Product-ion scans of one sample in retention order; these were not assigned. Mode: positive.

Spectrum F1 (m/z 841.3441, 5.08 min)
	841.342/100
	839.491/8
	838.390/7
	541.232/8
	527.313/7
	481.216/11
	297.187/9
	222.133/9
	215.145/10
	145.098/8
	143.085/8
	121.098/9
	119.082/7
	105.070/16

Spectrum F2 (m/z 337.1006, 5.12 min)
	337.103/100
	335.216/10
	335.178/4
	322.252/3
	303.229/3
	288.191/3
	288.150/3
	277.154/3
	239.969/3
	137.093/3
	135.080/4
	127.109/3
	103.064/3
	98.066/3

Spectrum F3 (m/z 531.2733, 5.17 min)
	531.276/28
	505.305/6
	411.178/7
	397.198/15
	367.158/10
	322.687/6
	263.130/11
	261.109/8
	235.145/9
	151.074/9
	133.063/14
	120.089/13
	119.084/100
	109.065/7

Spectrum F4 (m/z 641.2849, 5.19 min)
	641.283/100
	639.416/15
	638.377/14
	469.242/16
	337.110/11
	301.085/12
	273.163/14
	263.076/24
	245.070/58
	241.076/13
	227.125/19
	227.058/41
	209.049/29
	163.110/17

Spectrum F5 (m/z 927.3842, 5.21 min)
	927.385/100
	924.020/28
	923.011/62
	790.986/16
	627.277/12
	567.259/12
	507.242/11
	321.935/11
	305.188/14
	229.910/11
	205.099/14
	199.110/10
	173.093/11
	107.046/11

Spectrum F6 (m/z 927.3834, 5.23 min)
	927.383/100
	924.014/13
	923.012/36
	678.974/12
	567.259/9
	508.238/8
	365.214/8
	305.188/11
	219.121/7
	205.098/8
	143.083/11
	133.100/8
	131.086/9
	129.069/9

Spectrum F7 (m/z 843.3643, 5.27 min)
	843.359/100
	841.342/27
	840.399/8
	826.505/8
	787.351/12
	674.735/7
	621.708/8
	452.672/7
	415.200/8
	285.181/9
	236.078/9
	193.105/8
	178.076/9
	153.082/8

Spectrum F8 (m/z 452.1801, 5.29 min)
	452.180/100
	450.228/9
	450.164/6
	444.197/6
	361.119/10
	339.107/6
	295.199/5
	274.069/5
	273.062/23
	255.049/9
	251.079/23
	173.079/8
	155.069/20
	141.112/5

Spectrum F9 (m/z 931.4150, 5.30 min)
	931.414/100
	929.488/10
	929.385/16
	928.386/51
	927.378/43
	910.428/8
	868.940/8
	688.299/11
	492.242/10
	317.324/8
	316.321/26
	262.166/14
	172.125/8
	155.066/10

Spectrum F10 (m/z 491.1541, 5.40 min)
	476.106/4
	475.106/13
	371.075/8
	345.059/4
	335.095/10
	334.095/100
	267.055/6
	249.041/3
	215.019/3
	149.058/14
	105.032/12

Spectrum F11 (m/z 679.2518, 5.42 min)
	677.410/4
	367.138/4
	366.139/20
	365.135/100
	338.109/10
	337.103/52
	243.099/3

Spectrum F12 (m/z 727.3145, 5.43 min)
	727.312/100
	725.444/7
	413.231/9
	412.237/11
	411.230/25
	365.131/9
	345.206/11
	337.101/8
	225.165/12
	157.101/9
	153.091/11
	143.085/7
	133.101/7
	131.083/7

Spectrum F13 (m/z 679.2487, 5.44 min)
	657.907/4
	645.452/5
	639.410/4
	388.225/4
	367.141/5
	366.136/42
	365.134/100
	350.185/3
	338.107/12
	337.105/67
	251.162/4
	231.117/3
	193.122/3
	167.064/3

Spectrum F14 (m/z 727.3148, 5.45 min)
	727.315/100
	725.378/8
	646.309/9
	434.062/9
	423.250/8
	413.222/8
	411.228/9
	389.229/8
	337.104/17
	227.129/11
	157.099/12
	155.089/10
	117.070/16
	105.070/10

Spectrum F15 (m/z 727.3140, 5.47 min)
	727.316/100
	707.418/18
	434.091/13
	417.263/13
	375.194/14
	338.110/13
	337.102/32
	335.216/12
	245.134/12
	227.127/12
	225.165/14
	155.082/12
	129.071/13
	107.085/16

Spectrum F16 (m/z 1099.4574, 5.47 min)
	1099.452/100
	920.398/14
	919.393/11
	859.368/14
	799.355/13
	740.336/10
	739.319/11
	679.313/16
	619.281/11
	417.236/16
	395.213/12
	205.101/15
	145.102/11
	117.069/11

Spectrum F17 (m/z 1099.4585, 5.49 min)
	1099.455/100
	1096.497/7
	979.404/10
	920.393/7
	919.390/10
	859.378/11
	859.365/12
	799.348/12
	739.333/9
	679.309/11
	619.280/9
	358.226/7
	179.082/8
	141.069/9

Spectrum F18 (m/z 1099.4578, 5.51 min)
	1099.455/100
	1095.501/18
	979.411/16
	859.377/14
	739.332/14
	679.317/14
	619.295/11
	417.242/19
	299.183/12
	247.145/12
	239.135/10
	195.116/10
	167.087/15
	117.068/14

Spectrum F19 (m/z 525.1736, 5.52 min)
	525.172/100
	523.294/4
	511.317/4
	491.385/6
	487.352/4
	473.363/4
	471.352/6
	365.132/4
	360.275/4
	337.114/4
	108.089/6
	106.049/5
	105.033/4
	93.066/4

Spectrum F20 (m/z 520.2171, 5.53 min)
	517.283/18
	467.343/12
	338.126/11
	337.128/29
	294.099/18
	293.102/50
	193.086/17
	184.069/13
	163.076/12
	150.059/15
	149.059/100
	106.035/13
	105.030/32
	97.098/14

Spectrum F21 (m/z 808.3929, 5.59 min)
	808.394/76
	732.345/57
	731.346/100
	552.286/26
	491.252/43
	432.247/59
	431.238/70
	371.221/71
	337.123/33
	251.177/43
	183.122/27
	167.085/45
	145.064/26
	129.068/31

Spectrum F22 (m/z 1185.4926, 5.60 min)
	1185.490/100
	1125.483/20
	1066.450/11
	1065.443/23
	1005.426/19
	945.408/19
	885.372/15
	825.353/16
	766.340/12
	443.252/16
	383.246/10
	297.171/11
	209.132/11
	174.100/10

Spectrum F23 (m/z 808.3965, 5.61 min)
	808.397/69
	732.354/66
	731.348/100
	491.261/35
	453.219/30
	431.238/57
	372.226/30
	252.182/32
	251.180/43
	197.134/30
	143.085/37
	117.067/37
	113.058/30
	105.067/43

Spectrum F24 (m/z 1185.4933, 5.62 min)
	1185.492/100
	1181.550/10
	1125.464/12
	1066.452/12
	1065.456/10
	1006.443/14
	1005.430/21
	945.405/12
	886.382/7
	825.368/11
	503.279/9
	443.253/13
	205.101/10
	201.127/7

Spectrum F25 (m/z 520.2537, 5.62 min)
	518.314/10
	487.323/10
	369.133/15
	323.144/11
	291.187/10
	265.111/9
	221.114/21
	191.107/11
	184.072/9
	164.079/11
	163.074/100
	117.089/11
	105.070/11
	105.034/29

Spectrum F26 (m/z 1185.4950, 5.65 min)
	1185.488/100
	1183.449/18
	1182.547/11
	1125.469/10
	1066.457/13
	1065.446/13
	1007.445/9
	1005.432/13
	945.418/12
	885.401/10
	765.344/9
	503.278/12
	443.259/9
	383.237/12

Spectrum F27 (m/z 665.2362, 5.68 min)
	663.353/16
	663.269/9
	377.995/7
	366.132/9
	365.131/14
	353.119/9
	352.119/27
	351.119/100
	338.104/8
	337.102/87
	299.195/7
	183.080/6
	137.056/7
	101.062/7

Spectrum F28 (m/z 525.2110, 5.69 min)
	525.208/100
	523.297/9
	523.208/7
	489.320/9
	474.343/7
	407.276/8
	385.714/7
	222.127/8
	183.069/7
	173.087/8
	168.114/7
	163.065/7
	145.103/13
	131.075/7

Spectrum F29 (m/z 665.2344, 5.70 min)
	663.403/8
	663.344/8
	365.132/10
	353.125/7
	352.125/31
	351.118/100
	338.108/14
	337.102/78
	323.220/6
	322.162/5
	319.223/8
	293.180/5
	178.079/6
	137.058/8

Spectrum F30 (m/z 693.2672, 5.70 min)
	691.416/9
	689.413/6
	528.848/5
	377.232/6
	375.251/6
	367.139/7
	366.139/27
	365.135/100
	353.125/6
	352.122/18
	351.118/44
	317.983/6
	171.079/5
	161.140/5

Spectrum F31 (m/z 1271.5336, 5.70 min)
	1271.530/100
	1267.567/16
	1212.506/17
	1211.518/20
	1152.491/26
	1151.485/26
	1092.478/12
	1091.478/19
	1031.454/12
	972.430/12
	971.423/16
	851.372/20
	792.362/11
	207.112/17

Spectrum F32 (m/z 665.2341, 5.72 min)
	663.389/15
	663.318/10
	507.278/8
	366.135/9
	365.134/17
	352.124/27
	351.120/100
	349.248/8
	339.111/13
	338.106/15
	337.104/75
	276.155/9
	135.079/8
	104.102/8

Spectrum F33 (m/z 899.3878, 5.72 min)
	899.391/100
	895.432/13
	819.385/7
	818.396/8
	599.269/9
	337.214/10
	277.191/10
	223.148/7
	183.116/9
	167.086/7
	135.073/8
	131.084/10
	129.067/8
	117.070/8

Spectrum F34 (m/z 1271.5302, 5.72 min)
	1271.531/100
	1266.539/16
	1212.512/31
	1152.498/15
	1151.482/55
	1092.476/14
	1091.469/27
	1031.464/16
	971.435/18
	911.411/18
	851.379/14
	791.360/14
	231.119/15
	205.098/13

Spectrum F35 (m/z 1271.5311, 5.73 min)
	1271.531/100
	1267.578/11
	1212.526/7
	1211.509/10
	1152.507/10
	1151.500/18
	1092.468/11
	1091.467/16
	1031.448/9
	971.413/7
	912.411/8
	469.269/8
	273.167/6
	195.109/7

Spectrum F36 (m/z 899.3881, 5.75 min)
	899.382/100
	819.386/7
	659.317/9
	577.314/7
	577.259/7
	539.264/13
	479.244/12
	337.210/7
	277.186/14
	208.125/9
	197.127/8
	171.112/7
	141.067/9
	119.092/7

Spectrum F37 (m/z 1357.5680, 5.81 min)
	1357.564/100
	1354.651/10
	1353.620/10
	1299.556/9
	1298.559/15
	1297.546/21
	1239.527/21
	1238.536/13
	1237.528/19
	1178.495/14
	1177.511/21
	1058.470/9
	997.447/11
	143.079/9

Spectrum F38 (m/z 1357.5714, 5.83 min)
	1357.571/100
	1354.604/14
	1300.559/16
	1298.554/29
	1297.558/27
	1238.532/15
	1237.525/50
	1178.503/12
	1177.501/20
	1118.474/12
	1117.469/16
	1057.471/18
	877.399/16
	145.099/14

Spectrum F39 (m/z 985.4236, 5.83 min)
	985.425/100
	981.480/11
	806.360/10
	746.346/10
	685.311/9
	537.341/9
	505.248/14
	363.228/17
	303.210/9
	247.148/9
	219.119/9
	195.110/11
	155.091/11
	129.068/13

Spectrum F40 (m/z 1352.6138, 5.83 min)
	1352.617/100
	1298.550/29
	1297.548/70
	1238.519/36
	1237.539/43
	1178.495/26
	1117.473/35
	675.349/25
	555.310/22
	495.286/23
	248.128/23
	207.118/28
	157.099/26
	104.104/24

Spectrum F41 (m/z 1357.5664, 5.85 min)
	1357.562/100
	1355.594/15
	1354.617/17
	1353.601/10
	1298.543/18
	1297.549/31
	1239.528/11
	1238.530/12
	1237.512/35
	1178.500/13
	1177.514/27
	1117.493/10
	225.112/9
	219.119/9

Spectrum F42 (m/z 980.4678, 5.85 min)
	980.468/100
	904.418/33
	903.419/92
	603.323/32
	565.278/27
	363.228/34
	304.215/29
	275.180/29
	225.161/28
	207.114/35
	167.086/32
	143.083/30
	141.068/26
	129.068/45

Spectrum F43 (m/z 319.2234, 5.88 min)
	319.221/100
	317.322/9
	317.212/27
	302.217/16
	301.210/23
	297.146/9
	273.140/10
	243.133/10
	219.141/14
	193.127/8
	179.142/9
	177.085/12
	151.069/18
	123.120/9

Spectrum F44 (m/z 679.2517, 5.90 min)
	677.335/6
	366.136/14
	365.134/43
	338.106/24
	337.103/100
	335.187/4
	317.175/4

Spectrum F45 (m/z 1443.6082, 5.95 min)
	1443.605/100
	1440.647/15
	1438.639/12
	1385.585/12
	1384.593/48
	1383.583/29
	1325.556/10
	1324.569/19
	1323.570/39
	1264.547/18
	1263.551/25
	1203.511/16
	1023.437/9
	325.164/9

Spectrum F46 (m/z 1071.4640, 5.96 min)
	1071.462/100
	1067.518/10
	1066.509/8
	951.422/7
	891.400/8
	771.347/12
	711.345/9
	652.326/7
	509.293/9
	389.250/7
	329.226/9
	179.084/7
	129.067/11
	105.069/7

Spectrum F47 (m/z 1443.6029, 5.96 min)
	1443.603/100
	1440.663/12
	1439.654/12
	1386.570/12
	1384.588/30
	1383.579/30
	1325.552/11
	1324.556/16
	1323.556/15
	1265.542/13
	1263.556/26
	1205.497/11
	343.201/16
	253.113/11

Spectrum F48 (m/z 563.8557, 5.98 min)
	563.857/51
	562.337/14
	561.876/100
	561.375/62
	561.276/14
	553.368/21
	552.868/23
	551.198/15
	545.371/17
	365.130/16
	341.098/65
	193.085/21
	149.058/36
	121.063/13

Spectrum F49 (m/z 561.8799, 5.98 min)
	561.881/100
	560.292/25
	559.323/41
	555.339/28
	552.860/34
	543.383/21
	543.302/22
	523.371/22
	443.245/24
	407.197/20
	365.134/20
	261.110/20
	177.114/20
	109.100/20

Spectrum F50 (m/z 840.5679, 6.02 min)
	840.569/100
	824.530/8
	823.534/8
	769.968/6
	630.498/6
	393.263/6
	274.084/6
	233.190/6
	147.077/8
	135.115/9
	134.097/6
	122.072/8
	121.064/7
	107.050/7

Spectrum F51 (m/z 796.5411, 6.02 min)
	796.541/100
	780.526/11
	779.513/15
	523.288/5
	431.086/7
	350.226/5
	255.132/6
	233.189/11
	213.119/5
	177.129/8
	145.101/6
	141.088/6
	133.098/8
	121.059/9

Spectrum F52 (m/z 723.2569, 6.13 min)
	384.116/3
	383.111/18
	382.112/27
	381.109/100

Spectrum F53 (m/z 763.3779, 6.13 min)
	761.218/5
	760.222/5
	562.798/4
	468.801/4
	437.079/11
	436.093/8
	435.083/4
	424.241/4
	423.243/5
	422.234/26
	421.230/100
	365.134/15
	321.142/6
	146.983/8

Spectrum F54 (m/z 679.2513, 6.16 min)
	367.141/3
	366.138/27
	365.134/100
	338.107/10
	337.103/39

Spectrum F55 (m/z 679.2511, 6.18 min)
	677.392/3
	643.421/3
	367.137/3
	366.137/29
	365.134/100
	339.105/3
	338.105/13
	337.209/3
	337.104/68
	319.187/4
	184.072/3

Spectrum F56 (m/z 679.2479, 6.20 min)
	677.422/3
	367.139/6
	366.138/24
	365.133/100
	338.106/10
	337.201/5
	337.103/58
	335.217/3
	319.188/8

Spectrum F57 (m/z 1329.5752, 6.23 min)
	1329.573/100
	1325.656/15
	1271.552/20
	1270.562/19
	1269.561/22
	1210.524/19
	1209.527/32
	1151.516/14
	1150.518/17
	1149.514/24
	1089.499/20
	1029.482/17
	223.150/13
	213.126/16

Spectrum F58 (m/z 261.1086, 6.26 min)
	261.108/100
	247.174/6
	245.225/5
	227.163/13
	226.142/7
	204.005/6
	189.167/6
	155.071/6
	149.130/6
	147.114/7
	131.039/8
	109.098/7

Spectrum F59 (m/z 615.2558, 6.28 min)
	597.417/4
	581.421/4
	577.391/4
	353.194/3
	339.104/10
	338.107/30
	337.224/4
	337.105/100
	302.139/6
	271.157/4
	199.060/4
	187.143/4
	133.084/4
	105.069/4

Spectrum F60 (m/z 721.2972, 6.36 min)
	719.429/15
	705.473/10
	679.241/12
	380.152/32
	379.150/100
	366.140/24
	365.136/93
	293.174/9
	291.194/8
	267.154/8
	251.047/8
	227.126/11
	184.070/20
	125.097/9

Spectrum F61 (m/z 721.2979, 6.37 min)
	719.794/11
	718.452/13
	615.398/8
	528.753/8
	407.734/8
	385.230/8
	380.155/30
	379.149/100
	366.137/38
	365.135/89
	328.254/9
	270.155/9
	177.087/12
	97.061/8

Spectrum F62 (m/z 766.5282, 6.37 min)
	766.527/100
	752.594/10
	749.504/15
	715.326/10
	437.205/9
	395.229/9
	337.096/10
	251.137/9
	221.118/9
	177.088/11
	164.084/11
	133.081/12
	119.089/11
	117.070/9

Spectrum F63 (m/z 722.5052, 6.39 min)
	722.501/100
	705.475/24
	521.399/9
	503.277/8
	381.102/10
	380.155/24
	379.152/71
	372.211/10
	366.131/14
	365.134/41
	291.234/11
	221.133/11
	177.091/9
	147.079/11

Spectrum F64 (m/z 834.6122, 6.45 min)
	834.609/100
	832.603/20
	831.889/11
	831.522/9
	825.017/9
	818.580/14
	817.582/10
	543.279/8
	523.336/9
	489.274/8
	452.273/9
	365.120/13
	203.103/8
	181.020/8

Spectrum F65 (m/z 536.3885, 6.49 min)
	536.389/100
	534.837/19
	534.339/15
	533.386/7
	528.881/15
	528.381/11
	527.878/26
	521.347/12
	452.359/7
	393.153/5
	245.138/8
	177.111/12
	133.084/11
	127.149/5

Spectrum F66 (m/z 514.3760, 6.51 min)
	514.375/100
	512.330/14
	508.844/36
	508.340/30
	507.361/13
	507.309/12
	506.861/23
	506.362/42
	505.863/49
	417.233/12
	414.759/21
	227.122/20
	177.108/14
	133.085/24

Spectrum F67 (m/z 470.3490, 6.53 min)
	470.352/97
	468.801/24
	468.391/14
	468.293/54
	464.814/27
	464.311/53
	462.846/18
	462.337/46
	461.833/100
	373.713/17
	373.212/17
	362.212/22
	283.171/14
	210.113/25

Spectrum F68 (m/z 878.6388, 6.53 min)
	878.641/100
	876.516/3
	874.494/4
	863.601/4
	862.613/3
	861.616/8
	703.333/3
	700.810/3
	551.289/3
	437.189/3
	265.163/3
	240.111/3
	156.097/3
	137.130/3

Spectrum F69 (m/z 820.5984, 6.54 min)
	820.597/100
	818.606/6
	818.468/4
	817.592/11
	804.572/4
	803.569/10
	673.466/3
	635.385/4
	485.294/3
	365.131/4
	265.191/6
	177.112/6
	133.085/10
	89.059/3

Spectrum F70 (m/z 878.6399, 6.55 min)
	878.640/100
	862.632/4
	861.616/17
	667.982/4
	558.261/4
	529.333/4
	515.375/4
	501.723/4
	493.267/4
	390.210/4
	375.240/4
	283.158/4
	107.049/4
	91.050/5

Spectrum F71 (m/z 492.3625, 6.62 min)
	492.362/100
	490.323/8
	487.325/10
	486.830/23
	486.328/32
	484.852/27
	484.349/32
	483.849/76
	395.221/10
	392.747/15
	384.238/9
	301.279/8
	177.113/9
	133.086/17

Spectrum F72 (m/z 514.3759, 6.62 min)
	514.376/46
	512.414/100
	508.836/6
	508.339/9
	506.861/6
	506.366/13
	505.864/22
	496.389/11
	495.387/27
	417.240/4
	415.257/4
	406.242/4
	327.196/3
	133.085/12

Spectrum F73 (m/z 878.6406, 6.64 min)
	878.640/100
	875.480/1
	863.617/1
	862.616/5
	861.612/7
	793.454/1
	781.523/3
	702.342/2
	398.251/1
	255.221/1
	221.136/2
	177.115/2
	166.097/1
	133.086/3

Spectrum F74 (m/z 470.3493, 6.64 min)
	470.349/43
	468.388/100
	464.813/14
	464.316/25
	462.839/8
	462.337/18
	461.836/53
	453.367/7
	452.368/22
	451.361/67
	373.214/13
	370.734/12
	221.138/10
	133.084/14

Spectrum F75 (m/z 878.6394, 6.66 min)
	878.641/100
	864.629/2
	863.614/1
	862.616/3
	861.615/6
	560.222/1
	518.247/1
	485.282/2
	432.235/1
	337.112/1
	291.192/2
	221.135/1
	177.109/2
	133.085/2

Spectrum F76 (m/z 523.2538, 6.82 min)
	523.253/33
	521.213/35
	510.406/17
	509.402/100
	328.204/6
	327.199/73
	315.290/7
	283.174/6
	239.145/5
	227.237/5
	221.136/8
	183.208/7
	177.111/8
	133.086/24

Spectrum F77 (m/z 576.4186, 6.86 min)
	576.414/100
	574.467/3
	557.420/3
	556.438/3
	414.378/5
	413.379/28
	395.372/4
	366.136/5
	365.130/7
	337.104/8
	227.126/3
	147.112/4
	123.115/3
	105.033/3

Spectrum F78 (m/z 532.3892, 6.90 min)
	532.390/100
	530.281/5
	517.003/5
	431.194/6
	398.688/5
	313.117/5
	297.180/5
	275.142/5
	233.074/5
	210.987/5
	167.031/5
	144.070/5
	133.100/5
	105.068/5

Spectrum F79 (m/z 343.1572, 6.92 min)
	331.135/5
	324.353/5
	323.270/4
	310.217/4
	307.251/5
	265.156/4
	175.023/4
	164.080/19
	163.074/100
	151.108/5
	119.083/5
	106.055/6
	106.035/8
	105.031/37

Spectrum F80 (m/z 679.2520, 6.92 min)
	677.480/9
	677.420/4
	519.433/6
	435.322/3
	410.295/3
	367.143/6
	366.139/23
	365.134/100
	355.281/7
	339.110/4
	338.105/15
	337.103/41
	249.222/4
	224.147/3

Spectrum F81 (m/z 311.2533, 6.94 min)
	311.253/100
	211.140/5
	202.175/5
	202.118/4
	197.135/5
	181.159/5
	149.057/12
	132.974/5
	129.064/4
	124.119/5
	112.119/5
	109.098/4
	98.974/5
	95.087/11

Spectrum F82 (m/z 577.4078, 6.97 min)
	577.414/22
	575.412/100
	496.376/7
	415.350/16
	399.350/9
	398.348/19
	397.345/100
	365.132/14
	338.110/9
	337.102/27
	285.175/7
	262.112/10
	175.146/7
	133.079/11

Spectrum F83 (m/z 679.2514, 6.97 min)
	677.441/4
	663.446/5
	497.914/4
	415.237/4
	367.136/6
	366.135/35
	365.135/100
	338.106/22
	337.103/53
	265.164/4
	221.142/4
	201.127/3
	133.087/3
	105.070/5

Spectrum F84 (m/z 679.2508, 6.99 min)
	677.442/6
	669.432/4
	663.446/4
	437.325/4
	366.137/23
	365.210/3
	365.134/100
	338.105/9
	337.104/51
	333.194/4
	285.272/4
	133.088/5

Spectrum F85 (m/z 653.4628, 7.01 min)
	653.464/68
	651.422/7
	644.949/6
	432.929/4
	365.135/11
	339.207/5
	339.109/5
	338.104/27
	337.103/100
	313.157/5
	209.125/5
	177.111/5
	157.088/4
	133.085/9

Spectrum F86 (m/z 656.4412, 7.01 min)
	656.438/67
	654.463/37
	653.962/48
	653.458/100
	647.429/16
	645.935/11
	642.446/13
	575.415/16
	377.211/10
	365.132/25
	337.098/11
	313.159/12
	279.173/9
	133.086/22

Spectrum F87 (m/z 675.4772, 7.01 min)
	675.480/8
	673.454/4
	667.411/5
	641.436/5
	640.457/5
	563.620/4
	402.739/4
	366.138/7
	365.135/100
	343.158/5
	338.105/6
	337.105/60
	213.075/4
	147.100/5

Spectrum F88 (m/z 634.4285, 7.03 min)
	634.429/49
	632.447/33
	632.240/16
	631.950/61
	631.446/100
	631.241/31
	622.943/22
	377.210/14
	342.217/17
	338.102/14
	337.105/24
	262.102/14
	177.110/20
	133.085/29

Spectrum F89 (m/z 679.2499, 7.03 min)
	677.442/8
	677.354/21
	622.536/4
	435.297/4
	367.138/9
	366.137/36
	365.133/100
	338.106/19
	337.102/55
	239.089/7
	227.184/3
	190.158/3
	189.117/4
	105.033/5

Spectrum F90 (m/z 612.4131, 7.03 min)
	612.413/100
	610.438/58
	609.938/76
	609.435/95
	604.411/15
	603.402/12
	601.418/19
	600.922/13
	531.386/38
	396.368/31
	395.365/83
	267.163/14
	177.107/18
	133.085/11

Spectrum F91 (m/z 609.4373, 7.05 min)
	609.433/100
	600.924/14
	531.392/10
	527.422/9
	397.372/9
	396.371/13
	395.367/37
	222.118/7
	221.115/16
	164.077/11
	163.074/35
	133.084/19
	105.030/7
	102.067/10

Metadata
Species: Homo sapiens
Acquired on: maXis
Run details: material: skin swab
Dataset: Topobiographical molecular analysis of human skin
